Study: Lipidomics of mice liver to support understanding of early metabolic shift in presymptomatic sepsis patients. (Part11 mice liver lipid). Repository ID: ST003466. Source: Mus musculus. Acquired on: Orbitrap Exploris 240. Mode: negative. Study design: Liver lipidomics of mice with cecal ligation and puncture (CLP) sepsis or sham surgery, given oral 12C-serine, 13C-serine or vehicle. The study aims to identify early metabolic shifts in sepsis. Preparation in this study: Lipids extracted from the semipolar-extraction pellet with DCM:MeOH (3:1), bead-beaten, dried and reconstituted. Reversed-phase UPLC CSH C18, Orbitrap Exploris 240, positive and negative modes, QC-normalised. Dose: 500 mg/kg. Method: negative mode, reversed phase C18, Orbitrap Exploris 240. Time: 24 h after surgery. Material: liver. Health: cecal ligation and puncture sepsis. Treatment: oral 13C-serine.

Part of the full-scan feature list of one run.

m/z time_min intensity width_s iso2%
384.161 3.03 4.8e5 5 6
374.132 3.03 3.6e5 5 31
416.074 3.04 4.2e5 5 96
467.190 3.04 3.8e5 5 -
482.166 3.11 1.4e6 7 67
518.142 3.11 6.6e5 3 100
445.275 3.14 6.4e5 5 7
523.252 3.14 4.1e5 6 -
723.595 3.15 3.6e6 3 12
722.598 3.15 7.6e5 3 -
457.226 3.15 6.5e5 3 -
421.226 3.15 6.2e5 4 -
311.169 3.15 6.2e5 5 4
325.184 3.15 5.7e5 5 5
393.277 3.15 4.5e5 3 36
541.257 3.15 4.4e5 5 -
502.223 3.15 3.7e5 4 -
473.270 3.16 3.4e6 5 5
440.889 3.16 4.2e5 168 -
651.103 3.26 3.5e6 3 35
445.084 3.26 1.9e6 3 23
670.028 3.26 6.8e5 4 65
571.111 3.26 3.7e5 3 72
219.845 3.36 3.6e5 33 -
727.098 3.46 4.9e5 4 44
865.502 3.74 3.4e6 4 17
202.079 3.74 2.0e6 5 -
203.087 3.74 6.7e5 3 -
933.488 3.74 3.6e5 4 -
799.141 3.75 1.5e7 4 52
729.177 3.75 5.0e6 4 50
810.034 3.75 2.5e6 5 43
313.078 3.75 2.3e6 4 17
808.037 3.75 2.2e6 5 -
818.065 3.75 2.1e6 4 77
719.149 3.75 1.9e6 4 85
239.060 3.75 1.5e6 4 -
387.097 3.75 1.2e6 4 20
828.095 3.75 7.5e5 3 56
223.028 3.75 6.6e5 4 -
849.123 3.75 6.1e5 4 63
1438.317 3.75 6.0e5 4 85
1437.314 3.75 4.1e5 4 -
867.128 3.75 4.0e5 5 50
240.059 3.75 3.5e5 3 -
725.121 3.78 4.6e5 6 49
444.106 4.01 4.8e5 5 87
383.189 4.01 3.5e5 5 -
595.101 4.02 4.9e5 3 38
817.502 4.06 1.1e6 4 15
604.461 4.11 4.3e5 5 9
739.156 4.14 4.2e5 5 40
743.139 4.39 5.5e5 7 49
755.096 4.43 1.2e6 5 48
564.344 4.50 4.3e5 5 11
618.477 4.50 3.8e5 5 9
882.055 4.74 2.8e6 6 109
892.084 4.74 2.0e6 6 81
920.030 4.74 4.9e5 6 72
905.062 4.74 3.8e5 6 101
873.159 4.75 1.0e7 6 68
803.196 4.75 4.5e6 5 62
239.060 4.75 3.4e6 5 -
223.028 4.75 1.5e6 5 -
793.167 4.75 1.5e6 5 89
202.079 4.75 1.4e6 5 -
902.114 4.75 6.2e5 5 70
313.078 4.75 6.1e5 5 16
203.087 4.75 4.8e5 5 -
240.058 4.75 4.7e5 5 -
387.097 4.75 4.4e5 5 -
820.186 4.75 3.8e5 5 58
241.056 4.77 3.9e5 5 -
819.518 4.85 6.1e5 7 18
789.144 4.92 6.4e5 5 65
671.099 4.92 4.8e5 5 47
905.113 4.92 4.7e5 5 62
743.139 4.92 4.4e5 5 55
848.544 5.07 3.6e5 7 19
588.467 5.13 3.7e5 5 -
695.130 5.15 7.9e5 5 41
769.502 5.18 8.4e5 5 -
881.518 5.18 4.8e5 5 22
824.544 5.27 1.0e6 7 16
859.104 5.28 1.0e6 5 65
743.139 5.29 2.4e6 5 58
857.131 5.29 6.5e5 6 -
779.115 5.29 6.1e5 5 92
806.134 5.29 5.4e5 5 49
771.517 5.33 3.5e5 7 17
809.507 5.34 5.3e5 6 12
806.497 5.35 1.3e6 6 36
848.544 5.35 7.8e5 11 20
898.560 5.37 6.4e5 6 23
813.174 5.41 5.9e5 5 47
857.518 5.53 5.4e6 6 18
925.505 5.53 5.6e5 6 17
743.139 5.54 6.3e5 5 53
859.105 5.55 4.5e5 5 68
736.492 5.62 4.0e5 7 19
942.547 5.66 6.3e5 7 21
1004.518 5.66 3.7e5 7 24
874.560 5.67 5.1e6 7 23
219.845 5.68 4.7e5 80 -
951.521 5.69 3.7e5 7 21
883.533 5.70 3.8e6 6 19
833.518 5.71 1.7e6 6 18
782.497 5.71 1.2e6 6 30
785.507 5.71 3.9e5 7 16
760.492 5.72 1.0e6 7 18
824.544 5.72 6.8e5 7 19
774.529 5.76 4.4e5 7 16
848.544 5.79 4.6e5 7 23
859.534 5.90 8.3e5 7 20
859.104 5.97 6.0e5 7 67
857.131 5.97 5.2e5 7 -
789.144 5.97 4.8e5 7 58
743.139 5.97 4.5e5 7 53
346.018 6.04 4.6e5 11 -
299.002 6.05 7.3e5 14 -
341.049 6.05 5.0e5 108 -
786.507 6.06 2.9e6 7 19
850.560 6.07 5.2e6 7 17
493.242 6.07 1.1e6 10 -
918.547 6.07 6.2e5 7 24
883.534 6.07 4.3e5 7 17
824.544 6.08 3.0e6 7 20
729.177 6.08 2.9e6 5 47
797.165 6.08 5.1e5 5 50
868.531 6.08 4.6e5 14 -
800.544 6.10 3.7e6 14 16
736.492 6.13 8.2e5 7 16
945.203 6.13 3.6e5 7 -
947.178 6.14 1.0e7 7 76
877.215 6.14 5.1e6 6 69
239.060 6.14 3.1e6 6 -
223.028 6.14 1.5e6 6 -
313.078 6.14 1.4e6 6 16
867.186 6.14 1.3e6 7 100
202.079 6.14 1.2e6 11 -
240.058 6.14 4.6e5 7 -
997.161 6.14 4.6e5 7 96
241.056 6.14 3.7e5 6 -
958.072 6.15 2.2e6 6 55
966.103 6.15 2.0e6 6 91
956.074 6.15 1.7e6 7 -
976.133 6.15 7.7e5 6 77
894.205 6.15 5.7e5 7 72
745.502 6.16 5.2e5 7 17
760.492 6.19 7.7e5 7 15
799.142 6.29 1.1e6 7 -
800.140 6.29 1.1e6 5 37
729.177 6.30 6.5e6 5 50
593.122 6.30 2.8e6 5 39
797.165 6.30 2.3e6 5 -
719.149 6.30 1.8e6 5 77
683.172 6.30 1.2e6 5 57
746.168 6.30 7.4e5 5 47
894.547 6.31 1.3e6 7 20
816.530 6.31 3.6e5 8 -
826.560 6.32 1.1e7 7 18
956.517 6.32 6.0e5 8 26
748.491 6.32 5.1e5 7 19
871.534 6.32 4.3e5 7 25
962.534 6.32 3.5e5 8 24
1024.505 6.35 4.4e5 8 -
712.492 6.40 5.4e5 8 15
249.978 6.40 4.2e5 3 -
762.507 6.51 3.0e6 7 16
736.492 6.52 1.1e6 7 18
799.139 6.53 5.3e6 5 57
818.066 6.53 1.6e6 5 82
810.034 6.53 5.6e5 5 43
808.036 6.53 4.2e5 5 -
719.149 6.54 2.4e6 6 87
202.079 6.54 1.2e6 7 -
828.094 6.54 1.0e6 5 56
746.168 6.55 1.7e6 6 51
755.174 6.55 4.6e5 6 53
593.122 6.56 2.4e7 5 41
683.172 6.56 3.6e6 5 51
797.165 6.56 2.3e6 7 -
639.127 6.56 1.4e6 5 40
740.546 6.56 6.9e5 7 12
800.544 6.57 1.8e6 7 18
788.545 6.60 5.6e5 10 -
550.183 6.63 8.4e5 7 12
325.184 6.63 3.5e5 12 -
546.189 6.64 2.5e6 7 97
547.322 6.64 2.1e6 7 7
556.218 6.64 1.4e6 5 66
569.195 6.64 4.0e5 6 64
600.225 6.64 4.0e5 6 72
421.226 6.64 4.0e5 6 -
931.678 6.64 3.5e5 5 23
591.329 6.65 2.5e6 8 8
242.943 6.65 5.9e5 36 -
597.304 6.65 4.7e5 8 -
440.889 6.65 4.2e5 16 -
590.332 6.66 6.2e5 8 -
206.973 6.71 8.6e6 31 -
221.025 6.71 1.4e6 31 -
815.553 6.71 4.3e5 5 -
987.538 6.73 4.4e5 14 -
747.565 6.74 3.6e6 7 26
1055.535 6.75 3.5e5 10 -
712.492 6.76 4.5e5 7 -
493.242 6.77 1.3e6 27 -
491.359 6.77 3.9e5 18 -
850.560 6.78 7.2e7 8 20
738.507 6.78 3.5e6 7 17
202.079 6.78 1.5e6 10 -
902.522 6.78 6.1e5 12 29
909.551 6.78 5.2e5 6 25
867.549 6.78 4.7e5 12 -
980.517 6.79 2.1e6 12 -
840.531 6.79 1.1e6 12 -
964.540 6.79 3.6e5 11 43
918.547 6.80 3.8e6 12 23
249.978 6.80 2.6e6 3 -
235.926 6.80 1.6e6 3 -
239.949 6.80 8.6e5 3 -
225.897 6.80 6.5e5 5 -
205.988 6.80 5.4e5 5 -
203.087 6.80 4.4e5 10 -
934.521 6.82 4.3e5 12 -
982.524 6.83 5.9e5 11 -
842.532 6.83 5.2e5 12 -
1048.505 6.86 8.2e5 13 26
986.534 6.86 7.8e5 14 -
893.156 6.86 4.4e5 8 -
908.518 6.87 3.8e5 13 41
346.018 6.88 5.5e5 26 -
814.560 6.88 5.0e5 14 -
299.002 6.91 7.7e5 24 -
341.049 6.96 4.3e5 22 -
256.955 7.00 1.7e6 24 -
782.637 7.00 5.1e5 9 15
866.547 7.00 3.9e5 9 -
876.575 7.01 1.1e7 9 20
834.528 7.01 4.1e6 8 29
210.950 7.01 1.9e6 24 -
944.563 7.01 1.2e6 9 22
837.538 7.01 1.2e6 8 11
1006.533 7.01 6.1e5 9 25
1074.521 7.01 4.0e5 9 23
856.510 7.01 3.7e5 9 -
1012.550 7.01 3.7e5 10 23
304.914 7.11 6.9e5 22 4
242.943 7.16 3.5e5 21 -
776.544 7.17 1.6e6 9 15
887.193 7.17 7.0e5 6 58
219.845 7.19 6.0e5 19 -
221.842 7.19 3.7e5 20 -
1083.494 7.21 3.9e5 5 28
953.537 7.22 1.3e6 5 21
1015.507 7.22 7.4e5 6 25
491.359 7.24 4.3e5 32 -
885.549 7.25 3.7e7 8 17
826.560 7.30 4.1e7 10 17
203.087 7.30 5.0e5 9 -
685.481 7.30 3.9e5 18 -
202.079 7.31 1.9e6 10 -
762.507 7.32 7.2e7 9 18
892.465 7.33 1.4e6 13 -
830.494 7.35 2.4e6 12 -
894.547 7.35 1.7e6 14 21
860.474 7.36 3.9e5 13 -
924.482 7.36 3.7e5 13 22
956.517 7.37 9.3e5 14 23
816.530 7.37 5.4e5 14 -
960.452 7.38 5.1e5 8 -
898.482 7.39 4.5e5 14 -
1024.503 7.39 3.8e5 9 25
962.535 7.39 3.6e5 9 -
256.955 7.42 1.5e6 8 -
210.950 7.43 1.7e6 8 -
299.002 7.45 6.1e5 7 -
304.914 7.46 4.5e5 7 -
920.563 7.47 7.5e5 9 23
982.533 7.48 4.1e5 9 37
856.510 7.49 1.1e6 7 21
852.575 7.50 9.7e6 10 19
747.518 7.50 1.7e6 9 16
918.481 7.50 6.9e5 7 17
648.482 7.50 4.9e5 5 -
813.538 7.51 9.6e5 8 17
861.551 7.51 8.9e5 7 18
833.189 7.51 4.7e5 6 -
249.978 7.51 4.7e5 3 -
789.143 7.51 4.1e5 7 -
788.523 7.53 1.7e7 8 18
810.528 7.53 3.6e6 7 29
817.156 7.53 4.6e5 6 -
835.187 7.53 4.3e5 6 26
203.087 7.53 4.1e5 14 -
790.145 7.53 3.5e5 6 42
743.139 7.54 6.7e6 7 55
580.494 7.54 7.7e5 7 15
744.563 7.54 5.0e5 8 -
818.156 7.54 4.8e5 6 39
834.190 7.54 4.2e5 7 -
792.531 7.55 1.4e6 14 -
803.196 7.55 4.2e5 7 67
727.108 7.55 3.9e5 6 38
249.978 7.56 5.4e5 3 -
202.079 7.58 1.7e6 13 -
802.560 7.61 1.2e8 10 17
595.101 7.63 1.2e6 8 38
870.547 7.64 3.9e6 15 18
667.141 7.64 2.8e6 7 51
793.535 7.64 7.3e5 14 -
854.522 7.66 7.7e5 14 -
713.146 7.66 3.7e5 7 49
932.518 7.68 2.3e6 14 19
493.242 7.68 1.4e6 15 -
794.532 7.68 5.4e5 14 -
819.550 7.68 4.7e5 23 -
886.520 7.68 4.4e5 14 -
916.539 7.68 3.6e5 15 -
1000.505 7.69 8.5e5 9 23
938.534 7.69 7.7e5 9 20
206.973 7.71 7.1e6 26 2
860.519 7.72 3.7e5 9 -
346.018 7.73 5.5e5 13 -
256.955 7.75 1.6e6 55 -
210.950 7.77 1.8e6 55 -
896.562 7.82 1.3e6 13 19
818.547 7.82 4.1e5 12 -
864.575 7.83 7.5e5 9 21
958.533 7.83 7.0e5 12 -
878.591 7.84 3.6e5 9 22
828.575 7.85 1.7e7 11 17
738.507 7.86 3.5e7 8 18
900.482 7.86 3.8e5 10 -
806.495 7.87 2.4e6 10 19
936.452 7.87 5.9e5 11 27
1478.023 7.87 5.0e5 7 59
959.536 7.87 4.4e5 12 -
868.465 7.89 1.6e6 9 20
874.482 7.90 5.6e5 11 -
773.533 7.90 3.8e5 8 18
836.475 7.91 3.7e5 9 -
1040.122 7.99 2.1e6 7 107
1050.151 7.99 1.7e6 3 80
249.978 7.99 5.3e5 3 -
235.926 7.99 3.9e5 3 -
239.949 7.99 3.7e5 3 -
1032.091 8.00 1.1e6 7 64
1030.093 8.00 8.5e5 6 -
1021.197 8.03 6.6e6 8 82
943.203 8.03 1.4e6 8 47
1020.222 8.03 6.1e5 10 -
971.223 8.03 4.2e5 9 22
1071.180 8.03 4.1e5 6 92
941.205 8.04 1.3e6 8 -
968.224 8.04 7.7e5 10 -
1019.221 8.04 5.5e5 9 -
223.028 8.06 9.6e5 11 -
951.234 8.07 6.1e6 10 77
313.078 8.07 2.3e6 10 -
239.060 8.07 1.6e6 10 -
852.575 8.07 1.2e6 16 -
970.223 8.08 6.2e5 9 -
900.498 8.08 5.6e5 9 -
832.510 8.09 1.8e6 10 18
894.481 8.09 1.1e6 10 25
764.523 8.10 2.0e7 10 16
887.565 8.10 8.8e5 8 17
962.468 8.10 6.3e5 10 23
797.604 8.14 2.1e6 9 14
773.533 8.14 5.9e5 9 17
743.139 8.16 6.4e6 9 56
947.182 8.16 3.7e5 12 70
833.189 8.17 6.3e5 9 71
869.165 8.17 5.1e5 9 91
789.144 8.17 5.1e5 8 58
854.589 8.18 9.2e5 11 17
850.482 8.19 6.4e5 11 -
876.481 8.20 3.7e5 9 -
714.507 8.21 2.8e7 9 16
912.452 8.21 6.8e5 11 25
828.575 8.22 5.6e6 11 16
782.495 8.22 2.4e6 9 16
844.465 8.22 1.4e6 9 18
1430.023 8.22 4.2e5 7 54
772.466 8.22 3.5e5 9 51
896.562 8.23 5.1e5 12 16
746.512 8.28 1.6e6 9 14
776.523 8.42 8.3e5 9 22
840.575 8.44 7.8e5 10 17
790.537 8.44 4.5e5 9 18
808.510 8.45 1.0e6 10 -
219.845 8.45 5.1e5 45 -
740.523 8.47 1.0e7 9 16
221.842 8.47 3.8e5 45 -
870.481 8.48 6.5e5 9 -
816.576 8.48 3.8e5 13 -
809.514 8.49 5.3e5 10 -
938.468 8.49 4.2e5 9 18
